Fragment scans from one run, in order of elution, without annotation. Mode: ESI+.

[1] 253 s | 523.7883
70.0596; 302 | 116.0680; 443 | 120.0774; 999 | 126.0514; 233 | 143.1158; 523 | 171.1118; 199 | 195.1121; 382 | 226.1176; 283 | 438.2347; 319 | 439.2362; 247

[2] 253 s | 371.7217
70.0606; 252 | 72.0753; 249 | 86.0921; 345 | 106.0455; 224 | 142.0836; 201 | 183.1474; 999 | 187.1064; 734 | 211.1435; 627 | 215.1014; 159 | 312.1558; 152

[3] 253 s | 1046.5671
438.2341; 335 | 439.2339; 159 | 535.2896; 749 | 536.2906; 188 | 609.3396; 205 | 632.3400; 535 | 633.3417; 205 | 729.3924; 999 | 730.3954; 461 | 1046.5591; 164

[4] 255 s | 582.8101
126.0519; 460 | 177.0999; 851 | 181.1131; 463 | 195.1125; 721 | 205.0960; 650 | 279.1347; 999 | 292.1655; 486 | 376.1888; 901 | 389.2185; 617 | 473.2410; 488

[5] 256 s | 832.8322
229.1537; 999 | 230.1570; 150 | 245.0794; 97 | 340.1475; 90 | 342.0963; 62 | 442.1559; 100 | 455.1779; 171 | 541.2260; 80 | 656.2452; 77 | 699.2536; 100

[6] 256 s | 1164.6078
473.2414; 488 | 570.2927; 333 | 571.2990; 172 | 667.3423; 920 | 668.3486; 397 | 764.3969; 306 | 861.4536; 999 | 862.4544; 537 | 863.4504; 245 | 1164.6095; 204

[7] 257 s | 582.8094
70.0607; 429 | 120.0779; 378 | 126.0515; 353 | 177.1008; 999 | 195.1108; 776 | 205.0946; 460 | 279.1347; 862 | 376.1875; 716 | 389.2204; 510 | 473.2396; 486

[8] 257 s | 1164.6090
473.2392; 285 | 570.2943; 216 | 667.3461; 742 | 668.3472; 267 | 764.3972; 156 | 765.4042; 117 | 861.4515; 999 | 862.4517; 484 | 863.4543; 153 | 1164.6029; 140

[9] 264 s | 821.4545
120.0788; 273 | 195.1108; 116 | 213.1219; 359 | 310.1753; 824 | 311.1813; 180 | 407.2299; 758 | 408.2320; 285 | 504.2827; 999 | 505.2838; 314 | 512.2947; 149

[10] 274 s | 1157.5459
136.0726; 70 | 226.1169; 322 | 227.1198; 74 | 279.1338; 999 | 280.1369; 133 | 355.1668; 89 | 504.2463; 433 | 505.2515; 100 | 668.3082; 67 | 1082.4926; 126

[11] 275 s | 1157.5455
226.1179; 365 | 279.1351; 999 | 280.1346; 82 | 355.1645; 128 | 504.2473; 389 | 505.2490; 153 | 506.2436; 88 | 667.3127; 104 | 728.3619; 114 | 1082.4994; 85

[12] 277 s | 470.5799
86.0923; 430 | 110.0676; 758 | 132.0976; 242 | 136.0716; 388 | 166.0631; 185 | 197.1013; 162 | 207.1226; 198 | 225.0969; 999 | 235.1186; 250 | 372.1672; 243

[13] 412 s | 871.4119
123.0390; 65 | 137.0549; 58 | 437.1943; 999 | 438.2001; 221 | 453.1692; 345 | 454.1751; 164 | 455.1751; 92 | 457.2060; 80 | 457.2398; 84 | 459.2286; 53

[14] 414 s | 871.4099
123.0395; 115 | 137.0551; 140 | 281.1386; 56 | 437.1948; 999 | 438.2018; 269 | 453.1670; 227 | 454.1747; 171 | 455.1720; 91 | 457.2112; 79 | 461.2535; 56

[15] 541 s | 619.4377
123.0418; 49 | 151.0717; 59 | 223.0858; 53 | 265.1070; 56 | 329.1609; 56 | 540.0079; 55 | 619.4404; 999

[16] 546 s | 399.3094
109.0965; 111 | 121.0570; 35 | 137.0932; 39 | 191.1102; 46 | 251.1343; 36 | 399.3109; 999

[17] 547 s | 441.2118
97.0619; 500 | 113.0529; 555 | 123.0389; 999 | 165.0524; 423 | 179.1014; 451 | 181.0817; 444 | 195.1013; 534 | 197.0869; 395 | 209.0780; 423

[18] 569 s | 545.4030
123.0371; 55 | 125.0178; 32 | 169.0831; 34 | 181.0842; 61 | 545.4016; 999

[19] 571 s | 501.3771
123.0382; 114 | 125.0556; 32 | 137.0972; 30 | 181.0822; 33 | 195.0952; 42 | 501.3784; 999

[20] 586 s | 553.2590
121.0609; 72 | 123.0412; 98 | 137.0547; 114 | 209.0802; 97 | 255.1162; 72 | 279.1260; 113 | 307.1163; 79 | 419.1795; 83 | 550.6354; 85 | 553.2584; 999

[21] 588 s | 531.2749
119.0824; 999 | 120.0852; 171 | 123.0365; 61 | 133.0634; 129 | 135.0771; 62 | 169.0834; 58 | 181.0819; 79 | 193.0836; 69 | 255.1150; 62 | 263.1235; 55

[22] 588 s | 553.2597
107.0813; 83 | 123.0383; 103 | 123.0771; 84 | 179.0681; 72 | 181.0815; 90 | 193.0839; 113 | 267.1172; 74 | 309.1354; 132 | 550.6370; 72 | 553.2556; 999

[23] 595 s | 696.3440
337.0256; 81 | 393.0874; 167 | 525.1819; 151 | 526.1790; 58 | 581.2439; 646 | 582.2460; 201 | 637.3077; 231 | 638.3086; 101 | 659.2895; 999 | 660.2935; 280

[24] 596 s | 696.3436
337.0254; 155 | 393.0882; 186 | 525.1837; 187 | 526.1836; 45 | 581.2441; 651 | 582.2469; 179 | 637.3040; 211 | 638.3107; 70 | 659.2891; 999 | 660.2931; 231

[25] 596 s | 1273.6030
581.2428; 298 | 582.2482; 106 | 637.3062; 999 | 638.3100; 404 | 639.3129; 98

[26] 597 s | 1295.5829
637.3027; 255 | 638.3073; 261 | 639.3122; 97 | 659.2877; 999 | 660.2917; 349 | 661.2951; 138

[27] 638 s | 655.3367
147.1139; 259 | 329.0994; 306 | 353.0006; 364 | 409.0672; 548 | 410.0702; 168 | 541.1562; 589 | 542.1594; 184 | 597.2209; 999 | 598.2271; 290 | 653.2836; 539

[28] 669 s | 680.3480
223.0516; 106 | 279.1156; 117 | 335.1778; 70 | 453.1229; 87 | 509.1858; 264 | 510.1893; 85 | 565.2498; 83 | 621.3099; 71 | 643.2929; 999 | 644.2949; 208

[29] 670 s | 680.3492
223.0511; 125 | 279.1137; 114 | 335.1755; 78 | 453.1246; 116 | 509.1859; 263 | 510.1859; 87 | 565.2467; 68 | 621.3171; 66 | 643.2940; 999 | 644.2996; 267

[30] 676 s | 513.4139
121.0583; 70 | 123.0403; 81 | 181.0820; 76 | 193.0825; 73 | 195.0976; 58 | 197.0785; 62 | 209.0770; 84 | 221.1136; 50 | 251.1245; 55 | 513.4133; 999

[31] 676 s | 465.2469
109.0955; 700 | 121.0578; 502 | 123.1128; 576 | 151.1462; 502 | 179.0660; 553 | 181.0819; 694 | 193.0825; 536 | 209.0803; 576 | 223.0925; 999 | 463.2636; 519

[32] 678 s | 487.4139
123.0378; 135 | 124.0432; 48 | 137.0534; 54 | 181.0819; 56 | 209.0751; 70 | 235.1312; 49 | 239.0900; 51 | 255.1219; 64 | 485.3931; 130 | 487.4132; 999

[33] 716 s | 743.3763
123.0394; 121 | 137.0544; 124 | 181.0833; 98 | 183.0617; 62 | 184.0732; 999 | 197.0745; 73 | 209.0778; 101 | 255.1171; 137 | 295.1572; 77 | 385.1816; 69

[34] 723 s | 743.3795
123.0359; 129 | 137.0543; 150 | 184.0723; 999 | 197.0799; 71 | 209.0798; 86 | 251.1229; 74 | 253.1105; 72 | 295.1546; 73 | 385.1837; 89 | 605.5500; 105

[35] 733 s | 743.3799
123.0387; 228 | 137.0516; 117 | 181.0817; 94 | 184.0718; 999 | 209.0791; 162 | 237.1078; 99 | 253.1029; 96 | 255.1214; 190 | 325.1652; 112 | 741.6107; 102

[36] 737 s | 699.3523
123.0386; 999 | 137.0551; 305 | 209.0750; 296 | 237.1080; 331 | 251.1250; 334 | 253.1083; 327 | 255.1251; 581 | 267.1241; 327 | 341.1581; 584 | 367.1687; 288

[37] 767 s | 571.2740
123.0386; 999 | 137.0530; 370 | 181.0811; 657 | 197.0772; 647 | 209.0751; 399 | 223.0928; 474 | 255.1207; 505 | 267.1186; 389 | 311.1477; 346 | 569.4883; 429

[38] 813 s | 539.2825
123.0382; 158 | 137.0539; 72 | 181.0806; 78 | 193.0806; 51 | 221.1149; 62 | 237.1099; 76 | 281.2958; 106 | 282.2799; 999 | 283.2839; 239 | 299.3072; 131

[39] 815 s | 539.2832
123.0389; 81 | 181.0833; 54 | 209.0783; 42 | 237.1094; 62 | 281.2946; 129 | 282.2794; 999 | 283.2841; 173 | 295.1541; 46 | 299.3066; 174

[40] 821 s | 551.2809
123.0384; 999 | 137.0543; 981 | 181.0824; 620 | 193.0829; 515 | 209.0802; 469 | 237.1110; 439 | 251.1242; 578 | 265.1036; 463 | 295.1185; 425 | 307.1522; 461

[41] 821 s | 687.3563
123.0393; 162 | 137.0553; 161 | 193.0807; 70 | 197.0731; 83 | 237.1085; 102 | 251.1244; 70 | 255.1224; 97 | 329.1570; 152 | 343.1750; 75 | 685.4382; 999

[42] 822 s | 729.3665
685.4365; 999 | 686.4393; 505 | 687.4438; 135

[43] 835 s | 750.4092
123.0402; 265 | 137.0553; 132 | 184.0697; 135 | 193.0808; 125 | 209.0771; 116 | 329.1556; 95 | 709.3822; 999 | 710.3860; 357 | 711.3820; 460 | 712.3854; 219

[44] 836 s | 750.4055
123.0381; 155 | 184.0703; 97 | 193.0813; 103 | 197.0756; 119 | 255.1225; 77 | 329.1589; 104 | 709.3790; 999 | 710.3845; 512 | 711.3813; 479 | 712.3828; 221

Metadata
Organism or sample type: Homo sapiens
MS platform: maXis
Clinical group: cystic fibrosis
Material: sputum
Method: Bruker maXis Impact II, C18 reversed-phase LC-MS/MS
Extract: ethyl acetate and methanol
Dataset: Longitudinal CF Sputum Samples
